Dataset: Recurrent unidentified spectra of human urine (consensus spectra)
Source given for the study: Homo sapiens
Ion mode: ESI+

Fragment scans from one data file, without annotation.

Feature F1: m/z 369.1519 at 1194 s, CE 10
193.1195:78 208.0057:24 227.1270:21 239.0232:32 249.0324:102 288.0022:40 305.0106:78 306.0131:138 307.0068:32 323.0214:31 324.0238:62 328.9899:35 329.1045:34 369.1520:999

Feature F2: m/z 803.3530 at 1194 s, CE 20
279.0907:592 297.1013:283 307.0856:304 321.1013:999 335.0807:267 357.1014:183 375.1120:196 377.0912:572 419.1018:638 437.1123:991 551.2172:156 563.2169:150 581.2278:144 597.3105:560

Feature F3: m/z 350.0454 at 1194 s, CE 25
163.0050:35 181.0157:158 199.0262:255 217.0365:35 226.9659:36 244.9769:198 262.9874:999 267.9926:25 280.9979:674 286.0032:136 299.0081:27 304.0136:68

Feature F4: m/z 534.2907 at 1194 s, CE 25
81.0694:199 85.0279:231 95.0850:142 137.1320:356 155.1425:209 261.0601:124 299.1848:221 358.1640:69 358.2009:93 358.2585:680 359.1466:71 359.2195:64 359.2617:89 534.2907:999

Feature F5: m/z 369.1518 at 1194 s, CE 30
135.0542:79 144.0645:46 193.1191:235 194.1235:57 208.0057:57 236.0346:104 262.9890:50 263.9925:43 283.0895:46 352.1476:782 353.1511:89 355.1347:999 356.1381:100 369.1517:49

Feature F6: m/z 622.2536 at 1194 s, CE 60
56.9649:136 98.9754:253 116.9859:248 128.9860:142 144.9808:239 162.9914:221 339.1630:159 357.1735:438 375.1840:658 391.1792:98 393.1948:999 409.1897:94 411.2052:858 429.2157:199

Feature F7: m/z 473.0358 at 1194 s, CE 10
297.1661:69 335.0249:76 352.0518:42 353.0357:226 370.0625:41 371.0464:70 432.0084:97 432.9924:186 450.0195:999 451.0021:46 451.0228:68 468.0302:814 469.0363:72 473.0353:64

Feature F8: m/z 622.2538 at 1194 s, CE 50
98.9752:120 116.9861:133 144.9809:133 357.1735:229 375.1840:568 393.1947:999 409.1895:106 411.2053:918 417.1945:136 429.2171:225 435.2052:194 453.2159:174 463.1998:306 481.2100:126

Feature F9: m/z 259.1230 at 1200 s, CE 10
130.0650:7 219.0593:5 259.1228:999

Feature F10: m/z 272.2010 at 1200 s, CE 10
209.1410:10 244.0530:9 249.0626:13 249.0798:9 254.1209:14 254.1750:13 254.1983:15 272.2006:999

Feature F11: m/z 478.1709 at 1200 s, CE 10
201.0547:111 267.1957:29 302.1385:174 302.1748:41 478.1711:999

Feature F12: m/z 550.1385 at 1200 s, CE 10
114.0661:22 180.0479:426 314.0844:224 341.1232:43 374.1058:999 374.2919:27 436.2227:28 437.2266:30 490.1157:22 524.0837:20

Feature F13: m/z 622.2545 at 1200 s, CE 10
50.9066:28 114.0663:64 178.2281:55 209.2208:30 222.8127:31 278.1010:30 367.1204:27 387.7780:28 539.2189:40 563.2147:55 581.2284:134 599.2383:999 617.2487:299 622.2509:144

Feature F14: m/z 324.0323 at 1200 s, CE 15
85.0287:94 181.0861:114 205.0618:29 260.1340:77 265.1072:336 283.0063:42 283.0626:32 288.1686:21 301.0160:657 301.0732:91 301.0953:39 315.0319:30 319.0266:205 324.0320:999

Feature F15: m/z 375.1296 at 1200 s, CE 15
135.0553:360 166.0499:374 185.0960:417 199.0213:72 199.1324:33 206.1177:41 250.1079:33 300.0977:999 300.1180:34 334.0237:42 334.2445:35 335.0787:28 357.0428:60 375.1306:168

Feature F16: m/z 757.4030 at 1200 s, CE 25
337.1037:43 470.2661:558 479.2012:39 493.2119:73 509.2065:38 521.2047:39 539.2170:55 551.2161:150 563.2171:114 569.2282:38 581.2284:84 595.3499:999 599.2397:70 617.2496:42

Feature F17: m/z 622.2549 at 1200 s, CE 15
139.9093:33 178.2257:125 247.2946:38 266.7456:34 371.8974:37 476.8005:35 509.2101:40 521.2066:87 539.2172:162 551.2181:99 563.2182:183 581.2297:252 599.2387:999 617.2499:304

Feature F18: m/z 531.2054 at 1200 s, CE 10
355.1731:18 375.0537:22 531.2050:999

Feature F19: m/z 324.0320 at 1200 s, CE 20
278.0997:67 283.0056:35 301.0160:999 301.0735:36 315.0316:26 319.0266:399 324.0320:420

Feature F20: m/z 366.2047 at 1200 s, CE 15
60.0809:7 85.0286:9 151.1119:11 169.1225:11 205.0993:13 253.1440:5 289.1205:7 307.0858:10 330.2283:5 366.2047:999

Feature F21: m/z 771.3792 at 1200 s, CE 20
89.0597:58 133.0862:27 263.0592:72 281.0695:58 332.1760:26 439.0917:45 470.2643:122 520.9875:28 547.1707:28 561.1647:33 565.1797:38 595.3493:999 744.0405:29 771.3793:55

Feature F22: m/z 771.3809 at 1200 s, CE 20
89.0596:20 133.0860:31 300.2178:21 439.0909:25 470.2648:141 595.3492:999 771.3822:47

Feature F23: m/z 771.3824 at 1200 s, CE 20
165.8806:23 178.2151:37 263.0602:43 281.0707:37 379.7001:25 385.4147:25 439.0901:24 470.2647:152 565.1813:38 595.3501:999 604.8105:25 711.6763:24 750.3726:23 771.3832:39

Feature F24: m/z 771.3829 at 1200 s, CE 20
89.0597:23 263.0589:27 281.0706:33 307.1830:23 345.9700:23 422.9995:28 470.2672:108 484.0226:21 511.2584:25 532.1041:26 595.3506:999 722.5955:23 754.8089:33 771.3804:38

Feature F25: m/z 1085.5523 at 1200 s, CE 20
141.0182:27 178.2249:66 271.2057:230 288.1593:37 289.2165:41 310.1410:30 313.2160:126 331.2269:999 349.2375:284 489.2490:102 507.2589:93 545.2275:27 595.5491:27 754.9629:28

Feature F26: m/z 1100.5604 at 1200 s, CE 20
271.2061:136 289.2162:83 313.2166:86 331.2270:999 347.2217:324 348.2245:212 349.2385:356 365.2321:190 366.2352:173 472.2220:163 489.2477:95 507.2601:85 525.2709:93 543.2788:98

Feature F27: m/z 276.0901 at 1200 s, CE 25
151.0953:68 193.0164:227 193.0320:176 197.0113:121 208.0433:203 215.0371:75 217.0528:999 233.0477:340 235.0634:759 243.0435:116 245.0591:147 253.0740:566 253.1120:89 263.0696:226

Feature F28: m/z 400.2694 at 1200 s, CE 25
60.0789:85 85.0266:44 109.0631:50 113.0944:53 161.1311:54 175.1468:78 185.1311:50 203.1419:105 221.1526:295 225.1451:49 277.0512:39 323.1847:28 377.1390:55 400.2692:999

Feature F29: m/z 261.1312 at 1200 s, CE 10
165.0915:16 243.1386:20 249.0706:12 261.1317:999

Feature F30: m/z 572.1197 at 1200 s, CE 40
114.0663:29 178.0320:50 178.2263:36 180.0479:389 286.0897:23 296.0740:64 314.0842:50 336.0665:999 395.2398:49 396.0875:712 396.2433:28 396.2714:208

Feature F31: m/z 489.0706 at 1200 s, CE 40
85.0285:315 114.0660:32 141.9822:48 153.1273:44 162.0217:66 180.1019:33 255.1588:65 270.1020:41 285.0437:46 286.0470:44 304.0573:92 314.1408:44 314.1727:999 314.2316:34

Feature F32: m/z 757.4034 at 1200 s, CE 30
337.1046:20 345.1819:160 411.2063:28 461.1848:30 470.2660:999 479.1978:36 481.2105:20 493.2112:23 505.2094:24 523.2225:22 539.2152:22 551.2161:49 563.2183:40 595.3503:497

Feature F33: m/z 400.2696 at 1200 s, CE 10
400.2695:999

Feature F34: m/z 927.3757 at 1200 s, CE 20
288.1596:366 464.1916:999

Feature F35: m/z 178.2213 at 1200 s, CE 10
88.0216:303 136.9252:201 137.9643:742 150.0914:166 154.9357:489 154.9901:340 155.0005:500 155.9749:999 160.1202:110 166.0751:372

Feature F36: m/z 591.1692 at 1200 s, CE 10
361.0745:18 415.1369:178 591.1685:999

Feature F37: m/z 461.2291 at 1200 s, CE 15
167.1067:8 185.1172:6 201.0549:19 249.1854:9 267.1955:5 267.2111:6 285.1114:8 285.1318:5 303.0876:7 402.1552:18 461.2290:999

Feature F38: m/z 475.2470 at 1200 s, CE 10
475.2472:999

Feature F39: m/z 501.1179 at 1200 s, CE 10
265.1438:48 289.1434:9 325.0855:16 325.1996:8 501.1177:999

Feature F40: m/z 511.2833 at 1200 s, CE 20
60.0803:28 85.0280:48 114.0656:14 130.0858:100 144.1015:59 187.1475:16 201.1632:18 318.2062:15 323.0796:17 331.1901:75 335.1462:37 341.0905:35 376.2480:31 511.2834:999

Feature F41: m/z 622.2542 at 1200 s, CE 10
563.2175:36 581.2292:120 599.2378:999 617.2483:317 622.2538:184

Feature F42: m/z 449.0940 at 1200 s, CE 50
56.9642:999 115.0061:309 133.0168:131 163.0062:183 165.9932:134 181.0167:897 199.0273:670 215.0739:621 217.0896:360 233.0845:810 235.1002:654 244.9788:182 262.9893:220 279.0900:180

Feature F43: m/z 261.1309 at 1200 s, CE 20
261.1311:999

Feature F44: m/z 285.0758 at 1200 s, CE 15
130.0500:6 267.1741:8 285.0759:999

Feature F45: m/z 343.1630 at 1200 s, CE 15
114.0659:15 149.1321:15 167.1429:28 215.1636:13 218.0810:11 218.1252:16 220.0960:9 263.1465:19 279.0528:30 302.0691:26 307.1524:9 325.1433:9 325.2164:14 343.1629:999

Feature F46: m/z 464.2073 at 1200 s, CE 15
136.0760:11 152.0709:11 168.1023:422 186.1128:21 286.1446:11 287.0894:17 287.1264:20 288.1303:53 288.1611:47 410.2703:21 428.2806:17 441.1265:42 459.1372:20 464.2091:999

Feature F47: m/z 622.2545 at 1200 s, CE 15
114.0662:41 479.1934:24 521.2065:87 539.2174:140 551.2165:70 563.2174:220 569.2273:44 581.2279:276 599.2382:999 617.2491:252 622.2514:36

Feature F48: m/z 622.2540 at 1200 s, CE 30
411.2053:395 435.2055:439 453.2157:377 461.1852:340 463.2004:617 465.2163:299 479.1950:381 481.2108:444 493.2111:487 523.2214:413 533.2067:274 539.2165:320 551.2167:999 563.2155:320

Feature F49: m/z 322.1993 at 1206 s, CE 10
237.0425:53 259.1311:49 263.1259:923 281.0320:195 281.1050:40 281.1443:33 282.0303:211 290.1098:54 299.0428:124 299.0591:38 299.1168:71 300.0411:58 304.1617:67 322.2014:999

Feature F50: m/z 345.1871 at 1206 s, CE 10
169.1216:28 273.1653:9 327.2014:10 345.1870:999

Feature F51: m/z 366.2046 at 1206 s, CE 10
178.2286:17 307.0858:47 310.1583:10 325.0759:13 325.0966:25 325.1326:15 325.1688:12 343.1043:22 343.1593:22 344.0980:17 348.1827:22 348.2202:11 361.1703:30 366.2049:999

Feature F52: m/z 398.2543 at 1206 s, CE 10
178.2267:13 222.1571:22 223.1696:9 232.0695:10 252.1682:15 291.7856:9 318.2069:11 349.2362:9 352.1843:23 362.1682:21 375.1852:29 380.1790:85 393.1958:52 398.2546:999

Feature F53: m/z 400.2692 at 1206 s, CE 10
224.0949:9 225.1456:25 277.0516:34 312.1118:17 318.0776:9 359.0181:13 359.0458:11 359.0815:12 359.1276:122 360.0810:17 360.1329:17 377.1382:241 378.1431:32 400.2692:999

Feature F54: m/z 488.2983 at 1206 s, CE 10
114.0654:55 129.0902:18 130.0492:52 178.2299:17 261.1483:27 279.1586:8 295.2053:118 313.1806:17 313.2160:165 314.1387:24 314.2197:28 331.2266:38 471.2371:54 488.2982:999

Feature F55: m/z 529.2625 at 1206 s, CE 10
104.9933:24 129.1704:16 157.8375:29 174.0500:26 203.7868:26 226.8491:17 336.6950:24 339.8388:26 353.1006:33 353.2288:85 366.3792:25 392.0571:23 425.2736:26 529.2603:999

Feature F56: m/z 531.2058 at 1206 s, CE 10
86.9037:17 111.9420:21 174.1123:17 338.3257:19 354.3690:15 389.8719:15 422.6953:15 449.1495:22 452.7438:15 471.1539:38 479.7806:17 490.1252:70 529.1294:16 531.2064:999

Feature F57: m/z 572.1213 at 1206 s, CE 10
87.8677:42 114.0665:69 151.9282:49 213.1236:41 378.2709:42 396.0872:182 396.1650:66 396.1880:130 396.2204:69 396.2462:45 501.5268:41 509.1232:42 553.5837:44 572.1207:999

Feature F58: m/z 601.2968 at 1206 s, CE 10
53.9615:47 61.0395:78 149.1058:47 168.0178:44 237.0719:67 319.0471:47 347.2207:279 365.2316:999 425.2646:59 481.6903:45 523.2526:62

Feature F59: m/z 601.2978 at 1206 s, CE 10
61.0399:86 237.0723:49 311.2009:47 329.2117:30 347.2224:414 365.2329:999 407.3282:33 425.2647:23 523.2527:51 541.2650:24 601.3026:117

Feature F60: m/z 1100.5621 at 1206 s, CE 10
331.2271:103 347.2221:51 348.2260:31 349.2384:82 365.2325:136 366.2363:83 472.2228:34 507.2604:37 525.2693:74 543.2808:999 558.2930:64 559.2917:61 560.2372:30 560.3042:131
